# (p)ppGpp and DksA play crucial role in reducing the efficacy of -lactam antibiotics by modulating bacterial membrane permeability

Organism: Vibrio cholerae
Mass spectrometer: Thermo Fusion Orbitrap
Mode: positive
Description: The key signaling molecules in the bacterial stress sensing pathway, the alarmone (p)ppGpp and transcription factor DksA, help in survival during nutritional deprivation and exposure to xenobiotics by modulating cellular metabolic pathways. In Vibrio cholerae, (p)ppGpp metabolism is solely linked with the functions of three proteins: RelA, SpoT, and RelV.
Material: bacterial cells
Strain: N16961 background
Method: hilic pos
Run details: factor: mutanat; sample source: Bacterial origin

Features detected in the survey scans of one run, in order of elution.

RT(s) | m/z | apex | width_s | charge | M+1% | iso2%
119 | 882.5415 | 2.3e4 | 67 | - | - | -
119 | 716.0257 | 2.2e4 | 68 | - | - | -
119 | 161.0921 | 1.9e4 | 16 | - | - | -
119 | 519.9865 | 9.5e3 | 65 | - | - | -
119 | 411.9830 | 8.4e3 | 53 | - | - | -
119 | 309.9707 | 5.6e3 | 65 | - | - | -
119 | 676.9991 | 4.9e3 | 37 | - | - | -
119 | 250.9761 | 4.8e3 | 35 | - | - | -
121 | 564.5221 | 4.5e4 | 67 | - | - | -
121 | 728.5241 | 6.1e3 | 21 | - | - | -
121 | 343.0057 | 5.3e3 | 65 | - | - | -
121 | 740.9850 | 4.9e3 | 18 | - | - | -
121 | 282.2792 | 4.6e3 | 9 | - | - | -
123 | 480.3086 | 4.8e4 | 14 | 1 | 32 | -
123 | 724.5297 | 3.0e4 | 65 | - | - | -
123 | 349.5135 | 1.1e4 | 54 | - | - | -
123 | 428.0201 | 7.2e3 | 60 | - | - | -
123 | 992.5420 | 5.8e3 | 30 | - | - | -
123 | 116.0707 | 5.2e3 | 30 | - | - | -
125 | 130.0863 | 3.3e4 | 9 | - | - | -
125 | 211.1190 | 7.9e3 | 18 | - | - | -
125 | 403.5154 | 6.6e3 | 53 | - | - | -
125 | 216.1594 | 6.4e3 | 16 | - | - | -
125 | 976.0864 | 6.1e3 | 44 | - | - | -
125 | 347.5165 | 4.7e3 | 14 | - | - | -
126 | 452.2773 | 6.2e4 | 19 | 1 | 25 | -
126 | 360.9772 | 4.6e4 | 88 | - | - | -
126 | 722.5330 | 3.0e4 | 67 | - | - | -
126 | 725.5287 | 2.4e4 | 67 | 1 | 70 | -
126 | 566.5191 | 1.8e4 | 51 | - | - | -
126 | 303.9793 | 1.5e4 | 68 | - | - | -
126 | 368.5460 | 1.5e4 | 45 | - | - | -
126 | 881.5434 | 1.5e4 | 65 | - | - | -
126 | 244.2271 | 9.9e3 | 19 | - | - | -
126 | 197.9729 | 9.5e3 | 68 | - | - | -
126 | 559.5294 | 8.5e3 | 32 | - | - | -
126 | 577.5634 | 7.6e3 | 47 | - | - | -
126 | 376.0153 | 7.3e3 | 60 | - | - | -
126 | 682.9904 | 6.0e3 | 48 | - | - | -
126 | 401.5185 | 5.8e3 | 37 | - | - | -
126 | 827.0621 | 4.9e3 | 12 | - | - | -
128 | 721.5342 | 2.2e4 | 65 | - | - | -
128 | 720.0188 | 2.0e4 | 68 | - | - | -
128 | 182.1904 | 9.3e3 | 11 | - | - | -
128 | 736.5126 | 8.8e3 | 19 | - | - | -
128 | 740.5662 | 7.9e3 | 52 | - | - | -
128 | 455.5200 | 7.8e3 | 44 | - | - | -
128 | 989.5462 | 6.5e3 | 12 | 1 | 81 | -
128 | 619.5223 | 5.5e3 | 11 | - | - | -
128 | 895.0028 | 4.3e3 | 16 | - | - | -
130 | 562.5250 | 4.8e4 | 65 | - | - | -
130 | 561.5265 | 3.6e4 | 67 | - | - | -
130 | 356.9826 | 1.7e4 | 68 | - | - | -
130 | 654.0733 | 1.5e4 | 56 | - | - | -
130 | 192.1747 | 1.1e4 | 9 | - | - | -
130 | 708.0349 | 9.0e3 | 47 | - | - | -
130 | 718.1546 | 8.1e3 | 23 | - | - | -
130 | 716.1352 | 7.5e3 | 53 | - | - | -
130 | 706.0584 | 7.4e3 | 47 | - | - | -
130 | 710.0107 | 7.3e3 | 35 | - | - | -
130 | 720.1724 | 7.0e3 | 35 | - | - | -
130 | 606.3699 | 6.0e3 | 27 | - | - | -
130 | 510.5203 | 4.3e3 | 11 | - | - | -
132 | 174.1853 | 1.5e4 | 16 | - | - | -
132 | 212.0778 | 9.9e3 | 14 | - | - | -
132 | 413.9801 | 8.5e3 | 53 | - | - | -
132 | 684.5690 | 7.2e3 | 45 | - | - | -
132 | 672.4090 | 6.5e3 | 9 | - | - | -
132 | 121.0397 | 4.5e3 | 35 | - | - | -
132 | 158.9811 | 4.3e3 | 14 | - | - | -
134 | 720.5359 | 1.4e4 | 46 | - | - | -
134 | 143.0815 | 1.4e4 | 18 | - | - | -
134 | 615.5287 | 1.1e4 | 37 | - | - | -
134 | 426.2619 | 7.9e3 | 18 | - | - | -
134 | 794.5681 | 7.9e3 | 51 | - | - | -
135 | 578.5623 | 1.2e4 | 44 | - | - | -
135 | 430.0171 | 9.6e3 | 50 | - | - | -
135 | 685.5684 | 9.5e3 | 42 | - | - | -
135 | 456.5185 | 8.7e3 | 42 | - | - | -
135 | 415.9772 | 5.2e3 | 63 | - | - | -
135 | 886.0354 | 4.4e3 | 26 | 1 | 81 | -
135 | 118.1227 | 4.3e3 | 35 | - | - | -
137 | 526.5573 | 1.4e4 | 45 | - | - | -
137 | 199.9699 | 7.9e3 | 67 | - | - | -
137 | 399.0418 | 6.9e3 | 44 | - | - | -
139 | 418.5537 | 6.0e4 | 47 | - | - | -
139 | 983.0760 | 2.0e4 | 49 | - | - | -
139 | 310.5502 | 1.6e4 | 49 | - | - | -
139 | 484.0186 | 1.1e4 | 31 | - | - | -
139 | 193.1084 | 9.1e3 | 16 | - | - | -
139 | 483.0203 | 9.1e3 | 65 | - | - | -
139 | 928.0749 | 8.5e3 | 33 | - | - | -
139 | 657.0672 | 7.9e3 | 29 | - | - | -
139 | 793.5696 | 7.8e3 | 44 | - | - | -
139 | 290.0025 | 7.3e3 | 63 | - | - | -
139 | 415.5582 | 5.5e3 | 37 | - | - | -
139 | 983.5757 | 5.2e3 | 11 | - | - | -
139 | 366.0490 | 4.9e3 | 28 | - | - | -
139 | 288.0054 | 4.6e3 | 14 | - | - | -
141 | 419.5522 | 5.8e4 | 47 | - | - | -
